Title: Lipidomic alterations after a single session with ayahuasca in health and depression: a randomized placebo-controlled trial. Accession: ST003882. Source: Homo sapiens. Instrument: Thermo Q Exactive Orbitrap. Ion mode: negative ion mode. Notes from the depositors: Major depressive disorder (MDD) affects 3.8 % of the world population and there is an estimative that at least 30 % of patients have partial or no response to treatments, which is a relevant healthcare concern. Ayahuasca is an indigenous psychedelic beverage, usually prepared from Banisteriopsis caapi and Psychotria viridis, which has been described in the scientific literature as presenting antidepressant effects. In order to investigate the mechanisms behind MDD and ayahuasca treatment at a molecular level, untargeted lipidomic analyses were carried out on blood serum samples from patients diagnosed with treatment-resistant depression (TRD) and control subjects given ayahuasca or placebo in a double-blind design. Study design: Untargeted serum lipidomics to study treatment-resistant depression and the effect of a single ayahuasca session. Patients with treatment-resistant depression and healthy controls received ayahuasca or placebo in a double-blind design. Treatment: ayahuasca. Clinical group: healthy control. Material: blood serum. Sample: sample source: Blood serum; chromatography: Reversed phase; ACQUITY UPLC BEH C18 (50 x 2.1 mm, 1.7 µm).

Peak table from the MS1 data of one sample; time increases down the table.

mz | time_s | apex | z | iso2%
318.037 | 202 | 9.2e4 | - | -
344.999 | 203 | 2.4e5 | 1 | -
216.918 | 203 | 2.2e5 | - | -
568.948 | 203 | 1.3e5 | - | -
219.999 | 203 | 1.2e5 | - | -
178.978 | 203 | 1.2e5 | - | -
243.160 | 203 | 9.7e4 | - | -
248.080 | 203 | 9.5e4 | - | -
425.040 | 203 | 8.6e4 | - | -
255.949 | 203 | 4.3e5 | - | -
217.012 | 203 | 4.1e5 | - | -
343.037 | 203 | 3.7e5 | 1 | 28
379.004 | 203 | 3.6e5 | 1 | -
365.032 | 203 | 2.4e5 | - | -
469.885 | 203 | 2.4e5 | - | -
176.981 | 203 | 2.1e5 | - | -
336.894 | 203 | 1.6e5 | - | -
141.092 | 203 | 8.6e4 | - | -
238.990 | 204 | 5.3e5 | - | -
394.981 | 204 | 4.0e5 | - | -
217.086 | 204 | 1.7e5 | - | -
378.985 | 204 | 1.6e5 | - | -
217.020 | 204 | 1.2e5 | - | -
396.982 | 204 | 1.2e5 | - | -
547.863 | 204 | 1.0e5 | - | -
279.918 | 204 | 9.8e4 | - | -
217.014 | 205 | 5.1e5 | - | -
441.018 | 205 | 3.9e5 | 1 | -
330.893 | 205 | 2.7e5 | - | -
517.004 | 205 | 2.4e5 | - | -
269.013 | 205 | 2.3e5 | - | -
217.017 | 205 | 1.8e5 | - | -
222.977 | 205 | 1.3e5 | - | -
523.021 | 205 | 1.1e5 | - | -
501.027 | 205 | 1.0e5 | - | -
159.015 | 205 | 1.0e5 | - | -
510.918 | 205 | 9.3e4 | - | -
472.917 | 205 | 8.9e4 | - | -
400.998 | 205 | 2.5e5 | 1 | -
302.999 | 205 | 1.8e5 | - | -
224.993 | 205 | 1.6e5 | - | -
392.893 | 205 | 1.2e5 | - | -
146.972 | 205 | 9.2e4 | - | -
256.946 | 206 | 4.0e5 | - | -
314.916 | 206 | 3.0e5 | 1 | 23
289.909 | 206 | 1.7e5 | - | -
309.032 | 206 | 9.1e4 | - | -
216.985 | 207 | 1.1e5 | - | -
418.955 | 207 | 9.8e4 | - | -
390.914 | 208 | 2.4e5 | - | -
476.278 | 208 | 2.2e5 | - | -
408.870 | 208 | 1.6e5 | - | -
364.928 | 208 | 1.1e5 | - | -
237.950 | 208 | 1.1e5 | - | -
301.078 | 208 | 8.8e4 | - | -
209.934 | 208 | 2.7e5 | - | -
599.007 | 208 | 1.3e5 | - | -
146.972 | 208 | 1.1e5 | - | -
468.837 | 208 | 1.1e5 | - | -
543.284 | 208 | 9.4e4 | - | -
363.008 | 208 | 9.0e4 | - | -
336.952 | 209 | 2.4e5 | 1 | -
212.929 | 209 | 9.1e4 | - | -
373.898 | 211 | 3.0e5 | - | -
188.035 | 211 | 1.3e5 | - | -
448.846 | 211 | 9.2e4 | - | -
287.912 | 211 | 3.8e5 | - | -
217.088 | 211 | 1.7e5 | - | -
141.061 | 211 | 1.3e5 | - | -
173.104 | 212 | 3.1e5 | - | -
216.989 | 212 | 1.7e5 | - | -
211.931 | 212 | 1.1e5 | - | -
444.864 | 212 | 8.8e4 | - | -
141.012 | 213 | 2.4e5 | - | -
412.874 | 213 | 1.4e5 | - | -
146.960 | 213 | 1.1e5 | - | -
125.900 | 214 | 1.3e5 | - | -
361.260 | 214 | 1.2e5 | - | -
216.992 | 215 | 4.3e5 | - | -
141.012 | 215 | 2.3e5 | - | -
348.876 | 216 | 2.1e5 | - | -
290.906 | 216 | 1.1e5 | - | -
358.952 | 216 | 1.1e5 | - | -
201.035 | 216 | 9.6e4 | - | -
365.889 | 217 | 1.6e5 | - | -
216.921 | 217 | 1.4e5 | - | -
140.974 | 217 | 1.0e5 | - | -
550.840 | 217 | 9.8e4 | - | -
201.018 | 217 | 8.7e4 | - | -
451.875 | 219 | 1.3e5 | - | -
146.972 | 219 | 1.1e5 | - | -
572.805 | 219 | 9.0e4 | - | -
303.182 | 222 | 1.4e5 | - | -
401.236 | 222 | 9.1e4 | - | -
418.955 | 222 | 8.7e4 | - | -
125.900 | 223 | 1.6e5 | - | -
157.006 | 223 | 1.5e5 | - | -
146.960 | 225 | 1.1e5 | - | -
271.119 | 225 | 1.0e5 | - | -
543.298 | 226 | 1.4e5 | - | -
270.899 | 226 | 1.3e5 | - | -
141.011 | 227 | 2.5e5 | - | -
186.114 | 228 | 8.7e4 | - | -
221.067 | 228 | 1.8e5 | - | -
125.900 | 231 | 1.2e5 | - | -
293.946 | 231 | 9.9e4 | - | -
580.339 | 231 | 9.2e4 | - | -
228.045 | 233 | 1.8e5 | - | -
125.043 | 233 | 8.8e4 | - | -
358.951 | 234 | 8.5e4 | - | -
125.900 | 236 | 1.2e5 | - | -
406.936 | 236 | 1.0e5 | - | -
140.972 | 239 | 1.2e5 | - | -
225.113 | 239 | 9.3e4 | - | -
217.108 | 239 | 8.8e4 | - | -
268.902 | 239 | 3.1e5 | - | -
256.919 | 239 | 1.6e5 | - | -
140.973 | 239 | 1.1e5 | - | -
316.925 | 239 | 9.9e4 | - | -
470.885 | 239 | 9.5e4 | - | -
156.951 | 239 | 9.2e4 | - | -
571.212 | 240 | 1.1e5 | - | -
376.892 | 240 | 9.5e4 | - | -
346.879 | 241 | 4.4e5 | 1 | -
495.225 | 241 | 3.5e5 | 1 | -
423.260 | 241 | 2.3e5 | - | -
429.198 | 241 | 2.1e5 | - | -
442.867 | 241 | 1.7e5 | - | -
315.254 | 241 | 1.6e5 | - | -
332.884 | 241 | 1.1e5 | - | -
479.248 | 241 | 9.3e4 | - | -
159.103 | 241 | 9.0e4 | - | -
419.240 | 242 | 3.0e5 | 1 | -
397.245 | 242 | 2.6e5 | - | -
305.249 | 242 | 2.3e5 | - | -
393.268 | 242 | 2.1e5 | - | -
353.209 | 242 | 1.4e5 | - | -
323.221 | 242 | 1.1e5 | - | -
303.233 | 242 | 8.8e4 | - | -
661.526 | 242 | 1.6e5 | 1 | -
313.192 | 242 | 1.1e5 | - | -
127.897 | 242 | 8.7e4 | - | -
366.886 | 243 | 3.0e5 | - | -
155.108 | 243 | 8.8e4 | - | -
145.098 | 244 | 2.9e5 | - | -
467.312 | 244 | 2.7e5 | - | -
295.920 | 244 | 2.3e5 | - | -
286.951 | 245 | 8.9e4 | - | -
125.900 | 245 | 1.6e5 | - | -
217.087 | 245 | 1.2e5 | - | -
376.892 | 245 | 9.1e4 | - | -
141.011 | 247 | 2.6e5 | - | -
142.012 | 247 | 9.0e4 | - | -
190.895 | 247 | 1.5e5 | - | -
424.856 | 247 | 1.2e5 | - | -
141.024 | 247 | 1.2e5 | - | -
470.287 | 248 | 1.1e5 | - | -
279.918 | 249 | 9.1e4 | - | -
600.331 | 249 | 8.9e4 | - | -
435.861 | 250 | 9.2e4 | - | -
209.004 | 253 | 9.4e4 | - | -
187.098 | 254 | 1.8e5 | - | -
125.900 | 255 | 1.3e5 | - | -
146.972 | 255 | 1.2e5 | - | -
412.343 | 257 | 1.1e5 | - | -
140.913 | 257 | 1.1e5 | - | -
265.148 | 257 | 9.7e4 | - | -
141.011 | 259 | 2.4e5 | - | -
472.917 | 259 | 8.5e4 | - | -
130.992 | 259 | 1.5e5 | - | -
428.338 | 259 | 1.3e5 | - | -
223.798 | 259 | 1.3e5 | - | -
380.033 | 260 | 4.6e5 | 1 | -
307.993 | 260 | 3.1e5 | - | -
355.011 | 260 | 1.4e5 | - | -
618.299 | 261 | 1.1e5 | - | -
452.073 | 261 | 9.5e4 | - | -
278.001 | 261 | 3.3e5 | - | -
125.900 | 261 | 1.0e5 | - | -
157.051 | 261 | 8.6e4 | - | -
250.982 | 262 | 4.9e5 | - | -
328.959 | 262 | 2.8e5 | - | -
540.321 | 262 | 2.2e5 | - | -
330.956 | 262 | 1.7e5 | - | -
376.891 | 262 | 8.9e4 | - | -
353.014 | 263 | 3.1e5 | - | -
141.063 | 263 | 8.6e4 | - | -
452.278 | 264 | 4.2e5 | 1 | -
246.994 | 264 | 9.7e4 | - | -
125.900 | 265 | 1.8e5 | - | -
221.800 | 266 | 1.2e5 | - | -
470.261 | 267 | 1.0e5 | - | -
471.282 | 267 | 9.9e4 | - | -
149.061 | 267 | 8.6e4 | - | -
379.225 | 267 | 2.2e5 | - | -
349.236 | 267 | 2.1e5 | - | -
563.504 | 267 | 1.9e5 | - | -
341.270 | 267 | 1.1e5 | - | -
257.103 | 267 | 9.6e4 | - | -
572.805 | 267 | 9.5e4 | - | -
